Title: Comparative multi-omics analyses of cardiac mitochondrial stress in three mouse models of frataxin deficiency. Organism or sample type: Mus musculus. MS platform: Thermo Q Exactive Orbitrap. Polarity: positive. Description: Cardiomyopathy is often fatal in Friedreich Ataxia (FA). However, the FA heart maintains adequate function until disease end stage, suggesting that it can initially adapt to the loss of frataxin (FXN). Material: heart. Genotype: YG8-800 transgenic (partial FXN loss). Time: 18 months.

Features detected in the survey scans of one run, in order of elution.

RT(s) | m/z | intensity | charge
1146 | 137.059 | 1.4e5 | -
1146 | 141.091 | 1.1e5 | -
1146 | 113.060 | 8.4e4 | -
1146 | 308.090 | 8.2e4 | -
1146 | 147.113 | 7.8e4 | -
1146 | 140.034 | 5.9e4 | -
1146 | 142.122 | 5.6e4 | -
1146 | 129.054 | 5.5e4 | -
1146 | 171.138 | 4.9e4 | -
1146 | 139.112 | 4.3e4 | -
1147 | 143.106 | 1.3e5 | -
1147 | 199.169 | 1.0e5 | -
1147 | 125.096 | 6.1e4 | -
1149 | 178.143 | 4.6e4 | -
1150 | 388.341 | 3.5e5 | -
1150 | 149.023 | 1.8e5 | -
1150 | 109.076 | 6.7e4 | -
1150 | 213.159 | 5.9e4 | -
1150 | 234.098 | 5.7e4 | -
1150 | 259.190 | 5.2e4 | -
1150 | 136.067 | 4.7e4 | -
1150 | 116.107 | 3.4e4 | -
1151 | 145.007 | 1.3e5 | -
1151 | 304.248 | 1.2e5 | -
1151 | 107.070 | 1.2e5 | -
1151 | 128.143 | 1.1e5 | -
1151 | 86.096 | 7.1e4 | -
1151 | 142.086 | 7.0e4 | -
1151 | 108.044 | 5.8e4 | -
1151 | 72.081 | 5.3e4 | -
1151 | 125.060 | 4.9e4 | -
1151 | 172.096 | 4.3e4 | -
1151 | 126.091 | 4.1e4 | -
1151 | 87.044 | 3.6e4 | -
